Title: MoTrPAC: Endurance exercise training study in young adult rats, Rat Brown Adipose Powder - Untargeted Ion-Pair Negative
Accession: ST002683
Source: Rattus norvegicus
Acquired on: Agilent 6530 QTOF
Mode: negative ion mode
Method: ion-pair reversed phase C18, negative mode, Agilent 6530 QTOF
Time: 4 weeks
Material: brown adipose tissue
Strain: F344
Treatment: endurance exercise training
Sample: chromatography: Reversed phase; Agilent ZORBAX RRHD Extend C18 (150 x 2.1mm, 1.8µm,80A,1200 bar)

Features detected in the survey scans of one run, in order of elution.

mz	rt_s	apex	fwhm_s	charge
656.951	237	2.0e3	26	-
398.982	238	6.8e3	26	1
482.983	238	2.4e3	31	-
538.998	238	2.2e3	24	-
598.958	239	2.9e3	24	-
531.917	239	2.0e3	10	-
422.997	240	3.7e3	25	-
416.980	240	3.3e3	25	-
368.923	240	2.7e3	29	-
518.954	240	2.0e3	23	-
232.870	241	4.2e3	27	-
494.938	241	2.6e3	29	-
334.978	241	2.1e3	25	-
456.996	242	4.0e3	24	-
498.983	242	4.0e3	26	-
340.995	242	3.7e3	25	-
492.946	242	2.5e3	28	-
558.959	242	2.5e3	14	-
431.943	242	2.3e3	24	-
390.860	242	2.0e3	25	-
491.965	242	2.0e3	29	-
434.951	243	4.1e3	25	-
296.900	243	2.0e3	24	-
429.949	244	5.1e3	26	-
216.854	244	5.0e3	33	-
316.979	244	5.0e3	28	-
534.923	244	2.4e3	23	1
392.965	245	6.1e3	27	-
529.925	245	4.2e3	27	-
476.965	245	2.8e3	26	-
412.933	245	2.7e3	29	-
474.968	246	5.4e3	25	-
511.952	246	3.5e3	26	-
532.923	246	2.6e3	23	-
650.933	246	2.0e3	8	-
267.935	247	5.3e3	27	-
435.965	247	3.3e3	27	-
505.000	247	2.3e3	25	-
381.010	248	6.0e3	26	-
374.993	248	5.8e3	25	-
480.985	248	4.7e3	25	-
574.947	248	3.5e3	26	-
580.984	248	2.0e3	24	-
352.948	248	2.0e3	29	-
556.971	249	4.0e3	26	-
687.912	249	2.2e3	11	-
440.968	249	2.1e3	27	-
299.006	250	8.2e3	27	-
410.939	250	3.4e3	28	-
400.980	251	2.8e3	24	-
510.935	251	2.5e3	24	-
531.920	251	2.3e3	16	-
353.963	251	2.1e3	26	-
141.017	252	8.1e3	27	-
611.925	252	2.8e3	19	-
455.995	252	2.5e3	22	-
593.949	252	2.1e3	11	-
305.024	252	2.0e3	22	-
573.958	252	2.0e3	8	-
463.013	253	3.7e3	26	-
394.961	253	2.9e3	28	-
449.917	253	2.4e3	11	-
318.976	253	2.4e3	26	-
638.972	254	2.4e3	23	-
118.926	254	2.3e3	15	-
558.966	254	2.0e3	14	-
552.884	254	2.0e3	22	-
218.007	255	2.0e3	27	-
124.008	256	3.2e3	10	-
282.085	257	2.9e3	7	-
132.030	259	8.2e3	6	-
231.956	259	4.9e3	5	-
229.999	259	4.3e3	10	-
436.053	259	3.4e3	4	-
200.974	259	2.6e3	6	-
462.969	259	2.1e3	17	-
287.050	260	7.0e3	5	-
303.015	260	3.8e3	7	-
317.980	260	3.8e3	6	-
320.987	260	2.4e3	5	-
386.988	260	2.2e3	8	-
247.973	260	2.0e3	8	-
309.032	260	2.0e3	6	-
342.982	262	2.1e3	11	-
165.006	264	9.0e3	10	-
197.032	264	7.6e3	9	-
335.049	264	4.7e3	6	-
366.959	264	2.0e3	6	-
166.012	265	2.0e3	6	-
449.914	269	2.0e3	13	-
474.968	270	4.3e3	66	-
218.007	270	2.3e3	9	-
534.922	270	2.1e3	15	-
531.920	270	2.1e3	10	-
392.965	271	5.1e3	64	-
398.982	271	5.0e3	69	-
381.010	271	4.4e3	65	-
365.136	271	3.7e3	9	-
574.947	271	2.6e3	17	-
456.996	272	3.1e3	18	-
416.980	272	2.9e3	13	-
611.924	272	2.4e3	18	-
516.955	273	3.3e3	63	1
422.999	273	3.1e3	17	-
374.993	274	4.6e3	68	-
511.951	274	4.3e3	68	-
400.979	274	2.8e3	17	-
531.979	275	2.3e3	18	-
349.939	275	2.0e3	60	-
476.964	276	2.7e3	18	-
538.998	276	2.0e3	32	-
525.902	276	2.0e3	68	-
556.970	277	3.7e3	20	-
232.870	277	3.6e3	17	-
463.012	277	3.0e3	18	-
598.957	277	2.5e3	65	-
576.938	277	2.2e3	17	-
390.860	277	2.0e3	15	-
199.852	281	2.4e3	29	-
331.091	281	2.1e3	11	-
404.064	282	5.9e3	9	-
340.034	282	5.3e3	8	1
427.119	282	4.6e3	6	-
504.040	282	4.0e3	7	-
445.091	282	3.8e3	6	-
500.004	282	3.7e3	7	-
509.122	282	3.5e3	7	-
338.032	282	3.1e3	9	-
527.094	282	3.1e3	5	-
360.163	282	3.0e3	5	-
337.928	282	2.9e3	7	-
451.113	282	2.8e3	5	-
580.025	282	2.8e3	9	-
372.993	282	2.7e3	9	-
501.028	282	2.6e3	10	-
443.089	282	2.6e3	5	-
346.056	282	2.4e3	11	-
255.105	282	2.3e3	8	-
634.978	282	2.3e3	7	-
609.099	282	2.2e3	6	-
524.087	282	2.2e3	5	-
303.989	282	2.1e3	6	-
495.014	282	2.0e3	8	-
470.974	282	2.0e3	8	-
591.125	282	2.0e3	6	-
337.026	283	7.3e3	6	-
246.075	283	7.3e3	7	-
351.133	283	6.7e3	5	-
422.037	283	4.8e3	9	1
442.084	283	4.5e3	5	-
486.067	283	3.2e3	9	-
173.102	283	3.1e3	7	-
394.950	283	3.1e3	5	-
173.962	283	3.0e3	6	-
498.021	283	2.8e3	12	-
419.029	283	2.7e3	8	-
537.002	283	2.5e3	8	-
552.974	283	2.4e3	10	-
280.013	283	2.3e3	8	-
476.957	283	2.2e3	5	-
485.034	283	2.2e3	4	-
373.992	283	2.1e3	53	-
447.088	283	2.1e3	5	-
506.036	283	2.0e3	8	-
124.008	284	2.6e3	11	-
379.975	284	2.4e3	10	-
103.921	284	2.0e3	13	-
586.042	284	2.0e3	9	-
619.007	284	2.0e3	6	-
316.979	285	4.9e3	70	-
420.035	285	2.1e3	6	-
318.976	286	2.0e3	70	-
267.935	288	6.2e3	77	-
611.926	288	2.4e3	47	-
593.951	288	2.0e3	22	-
370.922	291	2.4e3	34	-
631.957	291	2.0e3	34	-
525.896	292	2.2e3	19	-
573.961	292	2.0e3	12	-
353.963	293	2.4e3	69	-
529.924	294	5.5e3	48	-
574.949	294	2.7e3	41	1
484.904	294	2.2e3	51	-
141.017	295	9.3e3	68	-
347.946	295	5.1e3	77	-
605.910	295	2.9e3	39	-
207.968	295	2.2e3	65	-
413.984	295	2.1e3	66	-
450.921	295	1.9e3	32	-
603.041	296	2.8e3	12	-
492.946	296	2.8e3	42	-
383.114	296	2.7e3	13	-
365.919	297	8.8e3	57	1
975.207	297	4.7e3	8	1
289.883	297	2.7e3	51	-
651.106	297	2.0e3	11	-
585.071	297	2.0e3	8	-
569.103	298	9.2e3	11	1
249.978	298	9.1e3	82	-
236.972	298	6.3e3	42	-
